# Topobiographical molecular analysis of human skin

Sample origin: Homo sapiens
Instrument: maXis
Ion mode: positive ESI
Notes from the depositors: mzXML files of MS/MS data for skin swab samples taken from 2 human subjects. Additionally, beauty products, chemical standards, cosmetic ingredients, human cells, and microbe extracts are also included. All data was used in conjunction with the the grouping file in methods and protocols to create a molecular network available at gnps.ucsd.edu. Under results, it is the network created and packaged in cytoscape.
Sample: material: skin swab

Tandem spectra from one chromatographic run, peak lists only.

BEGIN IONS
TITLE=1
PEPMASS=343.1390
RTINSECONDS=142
105.032 55
106.033 10
163.074 100
163.900 6
164.077 12
167.110 6
183.112 6
283.163 6
302.080 6
307.198 5
END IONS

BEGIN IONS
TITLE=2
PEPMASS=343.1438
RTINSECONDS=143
105.032 34
106.037 8
121.064 5
161.092 5
163.073 100
164.077 20
172.141 6
179.107 5
181.046 9
259.030 5
END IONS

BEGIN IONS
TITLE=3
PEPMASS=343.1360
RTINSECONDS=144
105.032 39
150.059 5
163.074 100
164.078 14
184.061 6
193.048 6
200.111 5
249.059 6
300.103 5
327.092 7
END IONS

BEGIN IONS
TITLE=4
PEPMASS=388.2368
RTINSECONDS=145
133.084 86
177.110 18
221.137 27
265.157 10
278.087 11
327.098 10
327.197 10
371.224 100
372.228 25
373.240 12
END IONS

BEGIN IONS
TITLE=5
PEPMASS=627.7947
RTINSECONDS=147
110.072 25
149.057 22
283.150 100
311.148 30
343.191 21
365.132 30
366.129 24
447.244 41
480.229 29
577.270 23
END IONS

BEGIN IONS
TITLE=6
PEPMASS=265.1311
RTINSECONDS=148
135.083 76
155.103 66
159.078 71
173.134 71
187.107 100
189.091 94
193.084 81
229.120 69
231.120 79
249.107 66
END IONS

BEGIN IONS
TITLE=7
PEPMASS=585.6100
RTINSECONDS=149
102.055 52
181.047 44
249.110 100
267.117 80
271.109 70
289.146 46
297.173 63
298.147 45
365.135 80
414.205 46
END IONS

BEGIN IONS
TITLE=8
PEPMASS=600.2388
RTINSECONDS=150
159.079 10
187.075 8
189.091 7
249.110 100
251.125 8
267.122 26
268.122 13
283.147 10
337.105 10
365.131 22
END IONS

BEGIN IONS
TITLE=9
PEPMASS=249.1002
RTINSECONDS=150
115.051 79
128.057 71
129.071 86
131.083 71
141.067 71
159.076 97
185.036 79
187.071 67
193.077 79
231.104 100
END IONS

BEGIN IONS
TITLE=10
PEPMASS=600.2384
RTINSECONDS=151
159.080 14
163.076 10
187.073 11
206.095 10
249.110 100
250.110 34
267.122 67
268.122 18
283.149 11
365.133 38
END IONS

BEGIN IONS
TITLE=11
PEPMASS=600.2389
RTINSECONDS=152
219.102 17
233.113 17
249.110 100
250.118 22
251.120 16
267.121 88
268.120 17
283.148 24
337.103 23
365.136 45
END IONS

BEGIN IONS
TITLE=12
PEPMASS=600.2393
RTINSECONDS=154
167.069 10
181.047 10
226.148 12
231.098 15
249.111 100
250.113 26
251.127 22
267.122 83
268.133 12
365.134 46
END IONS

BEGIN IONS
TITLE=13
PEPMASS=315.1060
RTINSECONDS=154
105.033 30
133.061 10
149.058 100
150.062 27
177.089 62
183.064 10
211.070 16
251.064 12
279.137 14
313.159 14
END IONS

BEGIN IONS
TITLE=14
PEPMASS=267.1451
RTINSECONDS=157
116.061 16
141.066 12
187.073 13
188.082 17
204.078 16
207.102 13
231.093 13
249.110 100
250.114 23
265.141 13
END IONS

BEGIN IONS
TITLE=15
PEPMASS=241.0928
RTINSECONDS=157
105.033 35
113.063 22
123.080 25
142.066 23
163.072 81
163.145 40
205.082 28
205.129 23
223.125 25
239.087 100
END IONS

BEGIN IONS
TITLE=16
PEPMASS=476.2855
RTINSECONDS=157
133.085 12
172.115 9
221.136 15
227.094 9
238.090 9
241.104 10
303.748 9
321.097 15
459.277 100
460.279 28
END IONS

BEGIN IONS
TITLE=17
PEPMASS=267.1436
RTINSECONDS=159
115.051 8
116.060 11
128.062 8
129.069 8
131.085 7
189.091 13
249.110 100
249.149 8
250.112 18
265.140 15
END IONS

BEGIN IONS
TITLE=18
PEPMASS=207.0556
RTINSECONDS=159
118.039 4
119.047 24
147.043 40
148.051 5
157.038 4
175.038 100
176.040 7
179.067 9
192.041 16
193.046 4
END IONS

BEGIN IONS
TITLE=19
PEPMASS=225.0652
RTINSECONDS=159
118.040 4
119.048 6
147.042 10
149.022 7
175.038 41
176.041 7
192.040 7
193.046 2
207.064 100
208.067 11
END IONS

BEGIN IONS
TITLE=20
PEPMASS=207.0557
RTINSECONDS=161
118.042 5
119.048 31
120.050 5
147.042 39
148.044 5
149.022 5
157.037 5
175.037 100
176.042 14
192.040 23
END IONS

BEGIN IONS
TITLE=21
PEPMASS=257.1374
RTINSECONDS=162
111.079 100
129.064 42
130.068 7
139.105 7
147.074 21
163.073 12
201.181 11
207.065 10
209.063 7
240.136 7
END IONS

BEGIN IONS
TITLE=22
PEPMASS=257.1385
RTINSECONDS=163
101.071 13
111.079 100
128.103 9
129.064 95
130.065 15
147.074 35
163.075 20
207.135 20
239.134 10
241.131 9
END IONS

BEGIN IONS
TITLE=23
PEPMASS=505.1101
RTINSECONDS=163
133.083 100
181.049 49
279.130 100
307.097 58
310.095 47
338.098 47
371.225 75
373.077 60
399.150 49
503.307 51
END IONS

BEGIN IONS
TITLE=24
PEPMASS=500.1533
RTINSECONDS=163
140.042 11
153.052 19
171.068 12
181.047 100
182.049 14
199.057 29
279.130 14
325.089 16
343.099 62
371.113 13
END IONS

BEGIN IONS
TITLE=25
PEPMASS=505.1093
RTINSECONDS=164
119.051 28
133.085 42
181.046 25
207.063 31
265.100 39
267.154 35
279.131 100
280.139 26
503.164 26
503.301 37
END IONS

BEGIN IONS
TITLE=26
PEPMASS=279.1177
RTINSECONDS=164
94.066 12
105.072 13
124.010 15
152.030 16
152.053 11
159.112 12
167.110 11
169.055 100
262.100 22
277.135 15
END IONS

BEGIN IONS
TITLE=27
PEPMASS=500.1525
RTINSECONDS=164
171.060 7
181.048 100
182.051 10
199.061 13
207.063 11
279.132 14
280.133 9
325.092 24
343.098 32
344.103 12
END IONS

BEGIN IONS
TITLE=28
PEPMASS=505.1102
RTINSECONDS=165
147.047 14
207.065 28
207.103 13
219.085 15
227.121 19
237.033 16
265.143 13
279.131 100
283.146 16
311.135 23
END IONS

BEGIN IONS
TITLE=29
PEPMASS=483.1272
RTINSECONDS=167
138.031 8
151.036 8
181.047 100
182.052 24
231.065 12
249.115 7
313.089 9
325.086 9
343.098 18
481.257 7
END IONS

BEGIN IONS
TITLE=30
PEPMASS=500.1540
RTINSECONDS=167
123.046 12
153.051 13
154.060 12
181.049 100
182.051 12
199.058 15
209.148 13
325.095 13
326.091 11
343.099 37
END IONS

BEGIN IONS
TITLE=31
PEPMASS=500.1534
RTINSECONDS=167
153.051 11
181.048 100
182.050 10
199.058 26
200.060 8
261.105 6
325.091 11
326.092 5
343.101 26
344.107 6
END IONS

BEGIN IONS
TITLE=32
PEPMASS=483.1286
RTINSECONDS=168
110.034 8
125.058 6
138.030 5
140.045 6
181.048 100
182.050 13
199.059 6
231.066 7
325.087 14
343.100 17
END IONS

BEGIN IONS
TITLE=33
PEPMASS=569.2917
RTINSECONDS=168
131.080 20
149.062 22
174.074 20
179.968 20
219.102 22
249.111 86
251.122 30
267.120 100
315.123 30
365.140 29
END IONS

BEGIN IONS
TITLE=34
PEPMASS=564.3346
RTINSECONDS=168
125.055 18
133.086 31
167.070 22
177.110 18
221.134 13
267.152 19
337.104 30
365.131 15
547.327 100
548.336 43
END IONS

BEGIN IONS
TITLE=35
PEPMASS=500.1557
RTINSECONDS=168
140.042 9
181.048 100
182.049 15
199.057 9
200.060 7
209.150 6
325.089 23
343.102 22
344.104 7
347.113 6
END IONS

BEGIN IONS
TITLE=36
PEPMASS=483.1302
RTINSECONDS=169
97.063 13
151.039 10
153.052 22
181.048 100
182.051 11
199.057 17
265.142 17
320.109 11
325.090 15
343.101 31
END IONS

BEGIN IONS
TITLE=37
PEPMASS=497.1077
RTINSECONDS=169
153.049 9
181.047 100
182.049 8
286.141 10
313.091 7
321.090 6
325.088 14
337.101 26
343.101 16
418.135 7
END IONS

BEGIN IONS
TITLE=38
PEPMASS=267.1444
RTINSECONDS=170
115.052 19
142.070 15
151.091 11
159.078 12
187.069 19
217.086 12
249.111 100
249.146 14
250.115 33
265.137 11
END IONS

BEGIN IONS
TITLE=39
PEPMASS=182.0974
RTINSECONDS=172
101.095 4
107.069 14
163.131 100
164.134 10
165.138 2
END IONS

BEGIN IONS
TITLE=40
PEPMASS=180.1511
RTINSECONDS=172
101.094 25
107.069 53
119.049 14
126.041 13
145.015 20
147.042 25
153.052 17
154.074 31
163.026 16
163.131 100
END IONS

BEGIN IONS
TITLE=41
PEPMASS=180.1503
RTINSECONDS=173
101.094 16
107.069 58
110.047 9
113.035 9
126.042 8
147.043 14
154.074 19
161.057 10
163.132 100
164.134 14
END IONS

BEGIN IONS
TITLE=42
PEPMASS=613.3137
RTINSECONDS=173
123.045 24
267.153 59
268.159 100
269.155 31
311.124 26
353.196 31
366.139 27
399.265 27
543.304 35
610.353 29
END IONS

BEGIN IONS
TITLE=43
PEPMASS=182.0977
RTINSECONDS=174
101.093 2
107.069 12
163.132 100
164.135 10
180.157 2
END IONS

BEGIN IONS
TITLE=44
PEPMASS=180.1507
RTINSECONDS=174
101.094 13
107.069 60
126.042 9
145.014 12
147.044 32
153.057 10
154.075 12
161.058 21
163.131 100
164.129 11
END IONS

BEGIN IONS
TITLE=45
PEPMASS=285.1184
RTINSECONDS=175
163.150 71
169.087 100
182.118 78
183.101 56
189.106 56
198.079 64
201.183 82
205.182 60
243.182 58
279.056 60
END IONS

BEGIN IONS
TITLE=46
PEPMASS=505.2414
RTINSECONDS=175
109.099 13
135.115 22
137.096 11
175.145 12
193.158 20
194.157 8
211.168 100
212.170 26
267.155 28
373.223 12
END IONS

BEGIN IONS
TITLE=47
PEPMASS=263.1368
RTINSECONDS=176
125.096 47
153.090 18
171.099 41
189.111 19
209.150 33
210.151 17
227.126 70
227.163 55
245.137 100
261.106 17
END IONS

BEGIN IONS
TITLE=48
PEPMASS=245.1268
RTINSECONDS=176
125.094 98
135.078 24
143.103 17
153.089 41
171.099 100
172.104 29
189.111 81
198.181 25
209.159 19
227.127 73
END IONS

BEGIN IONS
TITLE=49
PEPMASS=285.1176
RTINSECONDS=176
111.042 87
113.056 80
127.033 80
127.073 80
183.099 87
185.113 100
188.118 80
191.180 80
213.103 87
227.124 87
END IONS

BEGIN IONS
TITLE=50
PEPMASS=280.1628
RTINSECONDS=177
113.027 12
149.020 14
171.098 21
173.139 10
189.111 35
201.110 12
227.126 50
228.131 13
245.136 100
246.141 10
END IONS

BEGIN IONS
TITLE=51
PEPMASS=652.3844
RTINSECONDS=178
205.085 14
307.151 26
309.166 8
337.103 100
337.144 9
338.106 13
367.216 17
401.162 12
635.381 23
636.395 14
END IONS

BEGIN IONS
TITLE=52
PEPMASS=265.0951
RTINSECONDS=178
115.053 38
145.064 16
173.057 91
174.062 28
190.061 30
203.070 42
205.086 100
206.087 20
217.084 42
235.099 18
END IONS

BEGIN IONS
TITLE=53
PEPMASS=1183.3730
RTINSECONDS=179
173.056 6
205.083 10
265.105 6
440.147 7
441.151 15
598.244 8
600.263 5
603.203 100
604.209 26
605.206 8
END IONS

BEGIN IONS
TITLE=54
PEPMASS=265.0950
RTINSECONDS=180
115.054 37
145.062 16
167.066 13
173.058 52
190.061 53
203.069 26
205.085 100
209.115 15
217.083 33
235.097 20
END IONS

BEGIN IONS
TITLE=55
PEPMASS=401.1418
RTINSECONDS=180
167.068 84
190.079 25
215.068 23
217.084 100
247.093 35
267.067 22
282.086 30
330.107 33
351.124 43
383.146 100
END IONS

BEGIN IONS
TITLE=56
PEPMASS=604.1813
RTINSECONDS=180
167.071 30
173.057 31
190.058 30
205.084 100
217.085 45
235.095 52
265.105 90
365.132 32
401.158 64
415.160 75
END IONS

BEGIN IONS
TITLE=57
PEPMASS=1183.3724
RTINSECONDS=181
167.073 4
205.082 10
217.086 6
265.100 10
402.167 4
440.153 4
441.155 7
603.204 100
604.207 18
605.203 5
END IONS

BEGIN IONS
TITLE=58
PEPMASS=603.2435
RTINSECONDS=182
209.047 14
227.058 39
245.068 37
246.072 7
263.075 20
365.133 7
415.162 100
416.164 26
417.163 6
433.171 6
END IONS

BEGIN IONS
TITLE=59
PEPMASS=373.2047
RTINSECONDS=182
107.084 13
109.101 13
133.100 12
135.115 27
137.094 14
175.146 24
185.113 19
193.157 46
194.158 12
211.167 100
END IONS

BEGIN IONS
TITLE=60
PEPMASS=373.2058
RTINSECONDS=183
109.100 18
119.085 11
133.099 12
135.115 34
137.094 10
175.147 20
185.114 11
193.157 46
211.167 100
212.169 18
END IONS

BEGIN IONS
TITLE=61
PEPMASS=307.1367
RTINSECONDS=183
165.089 24
170.066 25
171.105 24
174.098 25
193.083 24
209.025 27
215.087 30
224.099 24
264.075 24
305.135 100
END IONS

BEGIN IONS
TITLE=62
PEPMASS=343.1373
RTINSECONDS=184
105.032 49
106.033 7
119.088 5
148.042 5
163.074 100
164.079 11
181.049 8
185.112 6
193.086 5
223.126 7
END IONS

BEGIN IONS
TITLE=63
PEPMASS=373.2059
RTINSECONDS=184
109.099 13
119.084 8
121.099 9
135.115 24
175.146 20
179.071 7
193.157 43
194.159 6
211.168 100
212.170 15
END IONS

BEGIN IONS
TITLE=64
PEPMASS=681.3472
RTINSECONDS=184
149.060 4
307.153 7
308.154 5
337.102 54
337.174 5
338.108 8
365.134 100
366.139 21
395.206 5
412.144 4
END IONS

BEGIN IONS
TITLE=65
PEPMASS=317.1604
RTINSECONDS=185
105.032 17
107.048 36
133.065 36
134.067 15
149.058 100
150.064 11
177.089 52
178.094 14
254.145 11
284.159 12
END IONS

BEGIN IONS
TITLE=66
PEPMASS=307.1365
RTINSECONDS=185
123.043 86
155.145 82
167.105 86
173.082 96
188.113 89
193.053 89
196.076 89
205.074 82
234.080 100
267.095 89
END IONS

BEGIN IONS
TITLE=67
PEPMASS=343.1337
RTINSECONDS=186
105.032 25
106.036 3
155.066 4
163.073 100
164.077 20
181.048 9
182.046 3
191.106 3
235.133 3
341.198 3
END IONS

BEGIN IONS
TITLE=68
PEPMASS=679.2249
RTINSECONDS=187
133.066 7
177.019 6
335.178 10
337.104 64
338.108 10
365.133 100
366.135 37
367.142 8
367.200 7
499.523 6
END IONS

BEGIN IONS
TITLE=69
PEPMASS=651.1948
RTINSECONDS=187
135.080 6
261.110 6
279.196 6
307.149 11
308.152 14
337.102 100
338.103 24
365.136 13
552.308 8
559.673 6
END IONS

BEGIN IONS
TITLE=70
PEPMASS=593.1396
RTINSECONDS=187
139.039 31
151.036 24
283.147 21
289.067 18
291.083 22
303.084 33
337.103 21
365.134 21
441.117 100
442.121 30
END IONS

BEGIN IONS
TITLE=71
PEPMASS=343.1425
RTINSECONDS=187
105.032 37
107.046 5
163.073 100
164.075 13
181.047 16
253.141 5
267.156 8
291.196 5
295.294 5
341.155 6
END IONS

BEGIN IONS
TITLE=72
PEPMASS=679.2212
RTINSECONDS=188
181.047 11
229.038 6
319.108 7
335.178 13
337.102 53
338.109 10
338.159 6
365.133 100
366.138 18
592.157 7
END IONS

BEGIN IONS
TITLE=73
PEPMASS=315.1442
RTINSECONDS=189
105.033 38
107.047 37
133.064 21
134.070 7
149.058 100
150.061 13
177.088 36
178.094 8
189.098 7
313.155 11
END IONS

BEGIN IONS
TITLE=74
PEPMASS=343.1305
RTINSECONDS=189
105.032 28
137.056 4
163.074 100
164.077 19
167.074 4
181.046 8
191.072 4
293.171 5
325.090 4
341.154 12
END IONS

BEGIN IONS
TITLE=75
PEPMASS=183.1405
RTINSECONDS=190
96.092 4
97.964 5
123.042 13
141.956 5
154.122 6
155.071 5
156.137 100
157.142 10
159.969 5
181.047 7
END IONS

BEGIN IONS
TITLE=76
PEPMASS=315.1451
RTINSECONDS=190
103.054 13
105.032 43
106.035 11
107.047 52
133.064 34
149.058 100
150.059 17
177.088 40
281.169 13
313.160 38
END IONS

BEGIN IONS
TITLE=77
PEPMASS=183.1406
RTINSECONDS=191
125.062 3
141.957 2
145.017 2
153.051 3
154.121 3
156.137 100
157.142 5
181.048 14
END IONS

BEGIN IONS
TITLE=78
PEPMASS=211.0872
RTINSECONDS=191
105.032 49
106.035 3
149.058 100
150.061 17
END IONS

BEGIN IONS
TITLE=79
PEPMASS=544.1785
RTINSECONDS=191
149.057 14
153.055 12
181.048 100
182.051 10
183.051 8
185.079 11
199.060 25
325.088 19
337.104 55
343.101 46
END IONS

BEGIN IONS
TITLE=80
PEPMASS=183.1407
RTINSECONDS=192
97.066 4
121.100 5
123.040 6
125.058 5
153.052 9
154.056 6
156.137 100
157.140 13
171.064 4
181.048 42
END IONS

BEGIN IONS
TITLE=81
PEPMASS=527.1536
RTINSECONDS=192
125.058 6
140.045 4
153.054 14
181.048 100
182.051 10
185.078 22
199.059 15
325.089 11
343.100 27
344.104 5
END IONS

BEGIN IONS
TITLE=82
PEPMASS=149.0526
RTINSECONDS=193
105.032 100
106.036 15
107.038 4
117.070 3
123.080 2
133.061 2
136.064 3
147.052 3
END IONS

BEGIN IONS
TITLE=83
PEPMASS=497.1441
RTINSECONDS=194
151.037 100
153.041 15
169.047 19
185.077 29
279.133 32
295.080 23
297.147 60
298.152 25
313.091 38
315.156 19
END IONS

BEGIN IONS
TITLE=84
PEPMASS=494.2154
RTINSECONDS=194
151.038 82
169.047 25
185.077 27
223.072 27
237.086 23
279.135 67
283.140 21
297.146 100
298.152 21
313.094 21
END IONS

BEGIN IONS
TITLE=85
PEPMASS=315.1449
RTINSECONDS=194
105.032 27
149.058 100
150.063 25
177.089 53
178.096 13
183.106 9
237.094 12
279.134 20
280.138 13
313.158 10
END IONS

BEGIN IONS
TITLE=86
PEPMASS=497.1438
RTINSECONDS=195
149.058 9
151.037 100
152.040 12
153.053 10
169.047 32
185.081 41
295.078 11
297.147 11
313.090 25
337.105 23
END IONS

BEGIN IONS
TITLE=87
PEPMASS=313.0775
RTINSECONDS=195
105.032 24
106.034 12
149.058 100
151.036 15
176.116 9
177.089 20
179.086 9
189.085 9
249.032 9
311.176 9
END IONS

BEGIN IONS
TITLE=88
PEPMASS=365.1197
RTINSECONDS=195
93.068 51
149.096 66
183.053 51
195.098 51
212.169 51
223.144 60
243.094 77
314.694 66
349.190 70
363.179 100
END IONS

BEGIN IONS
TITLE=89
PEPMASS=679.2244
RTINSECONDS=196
214.117 8
301.175 10
337.102 64
338.108 14
338.190 10
365.135 100
366.140 35
367.145 9
367.212 10
457.721 8
END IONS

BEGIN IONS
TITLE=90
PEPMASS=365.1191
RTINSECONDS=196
97.968 70
123.115 70
169.085 67
195.095 77
209.163 70
251.123 95
309.173 100
312.178 67
334.118 75
363.173 80
END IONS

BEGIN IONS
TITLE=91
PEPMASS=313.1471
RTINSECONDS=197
105.031 33
131.053 9
141.089 12
149.058 100
150.064 22
151.079 8
175.141 9
177.089 27
182.051 8
311.180 13
END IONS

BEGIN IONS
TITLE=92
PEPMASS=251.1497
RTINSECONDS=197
105.032 87
105.070 73
126.045 68
141.072 73
159.083 68
162.081 68
189.128 70
211.096 95
229.078 100
249.109 68
END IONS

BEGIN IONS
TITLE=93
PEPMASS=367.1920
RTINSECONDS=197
216.966 2
251.123 14
260.094 2
261.102 3
288.109 2
309.166 3
322.255 2
337.674 3
365.135 100
365.193 6
END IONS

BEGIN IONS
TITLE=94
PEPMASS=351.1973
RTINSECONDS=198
136.127 88
154.122 76
164.079 79
209.062 82
221.123 91
278.094 76
327.163 79
333.203 91
341.183 85
349.184 100
END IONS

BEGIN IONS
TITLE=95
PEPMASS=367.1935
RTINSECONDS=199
158.078 3
195.097 4
209.048 3
233.116 4
251.122 17
295.144 3
309.166 5
347.173 4
365.133 100
365.191 9
END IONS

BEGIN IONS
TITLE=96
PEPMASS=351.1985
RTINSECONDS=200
157.098 43
179.003 29
235.092 29
249.146 29
277.129 29
315.181 31
327.162 29
349.112 35
349.159 66
349.195 100
END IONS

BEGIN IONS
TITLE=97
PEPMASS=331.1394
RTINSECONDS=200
105.032 25
125.098 6
149.059 100
149.102 6
150.062 18
151.073 20
213.109 7
277.179 8
287.128 10
288.132 7
END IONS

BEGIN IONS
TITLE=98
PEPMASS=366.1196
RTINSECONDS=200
123.043 38
185.118 39
189.125 35
207.140 35
243.095 51
251.125 100
285.123 43
294.014 35
309.166 43
323.061 38
END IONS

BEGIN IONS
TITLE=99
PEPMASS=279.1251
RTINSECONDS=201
105.031 36
107.050 41
128.059 49
181.065 47
211.073 100
223.073 38
225.089 36
232.166 97
233.167 38
277.092 36
END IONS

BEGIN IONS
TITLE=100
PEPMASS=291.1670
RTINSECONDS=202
101.058 3
111.043 15
129.053 22
183.100 8
201.111 100
202.114 10
273.168 21
274.171 4
END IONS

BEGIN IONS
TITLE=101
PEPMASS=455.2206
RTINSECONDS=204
202.066 4
229.089 6
241.074 2
257.068 7
274.125 3
275.079 12
310.153 100
311.155 9
329.125 2
385.116 2
END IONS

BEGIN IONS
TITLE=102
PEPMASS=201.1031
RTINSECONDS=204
101.058 40
109.101 4
111.043 100
112.046 8
129.053 76
130.057 10
147.064 4
155.106 7
165.090 6
183.100 7
END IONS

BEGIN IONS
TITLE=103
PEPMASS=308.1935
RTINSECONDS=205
101.059 4
111.042 6
129.054 10
183.100 6
201.111 100
202.113 9
229.090 3
273.168 33
274.171 6
291.180 3
END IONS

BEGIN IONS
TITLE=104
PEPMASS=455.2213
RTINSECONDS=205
201.108 6
229.089 17
257.068 18
273.170 7
275.080 21
310.153 100
311.155 8
385.111 5
453.241 8
453.281 10
END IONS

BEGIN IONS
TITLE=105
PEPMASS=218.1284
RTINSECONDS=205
101.059 7
111.043 16
129.053 19
137.096 3
183.100 8
201.111 100
202.114 13
203.117 3
END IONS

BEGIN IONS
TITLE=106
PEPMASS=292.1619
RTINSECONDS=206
101.058 8
111.043 17
129.053 18
130.056 6
183.100 13
201.110 100
202.113 9
223.092 5
250.150 5
273.167 17
END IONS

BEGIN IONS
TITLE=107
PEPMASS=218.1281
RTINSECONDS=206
101.058 4
111.042 27
129.053 44
130.057 6
139.108 4
183.099 12
185.114 5
201.110 100
202.113 12
203.123 3
END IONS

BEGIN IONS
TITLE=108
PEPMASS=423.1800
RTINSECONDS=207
97.061 8
223.091 100
225.107 10
227.121 8
241.065 11
267.052 8
297.131 8
317.153 8
359.011 8
401.254 12
END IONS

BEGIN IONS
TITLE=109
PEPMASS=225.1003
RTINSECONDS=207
105.033 13
133.099 11
149.057 10
149.133 9
155.104 9
163.143 10
183.048 9
189.091 10
207.139 18
223.092 100
END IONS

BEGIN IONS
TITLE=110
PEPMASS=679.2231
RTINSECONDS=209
163.077 7
175.075 6
277.173 7
337.103 49
337.198 11
338.103 17
339.111 7
365.134 100
366.140 20
581.208 7
END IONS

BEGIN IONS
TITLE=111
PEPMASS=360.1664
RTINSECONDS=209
105.031 23
117.068 3
163.074 100
164.077 15
175.987 3
196.109 3
205.122 3
225.094 3
261.141 3
307.184 3
END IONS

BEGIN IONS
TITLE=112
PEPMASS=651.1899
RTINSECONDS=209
105.067 12
139.124 10
265.113 10
309.167 16
337.103 100
338.107 24
339.105 13
349.205 13
352.207 15
366.135 17
END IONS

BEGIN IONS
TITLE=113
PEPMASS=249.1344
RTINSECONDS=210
165.094 58
182.049 67
184.074 65
185.019 63
187.072 65
203.075 100
203.148 63
207.052 65
222.103 63
229.072 86
END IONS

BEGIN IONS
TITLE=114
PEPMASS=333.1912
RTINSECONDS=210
105.032 20
129.067 5
142.077 5
145.098 5
149.058 100
150.061 9
203.105 6
213.124 7
297.185 9
315.194 13
END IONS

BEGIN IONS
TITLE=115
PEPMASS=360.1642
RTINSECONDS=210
105.032 33
106.037 9
119.086 3
155.110 3
163.074 100
164.077 19
165.082 3
211.059 3
300.138 3
321.109 3
END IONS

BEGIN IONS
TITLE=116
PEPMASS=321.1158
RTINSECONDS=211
109.067 56
135.082 63
211.056 65
221.082 63
233.089 58
237.146 70
247.080 100
259.145 56
265.094 56
267.117 63
END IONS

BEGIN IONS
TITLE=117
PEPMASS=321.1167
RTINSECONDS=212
107.089 72
123.041 72
137.021 69
160.992 100
175.109 78
184.077 94
239.098 72
259.146 72
290.940 89
319.217 78
END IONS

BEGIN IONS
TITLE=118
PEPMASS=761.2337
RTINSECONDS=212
153.052 6
167.067 6
181.048 100
182.050 9
199.061 13
205.084 13
330.104 6
343.100 37
383.147 7
401.152 14
END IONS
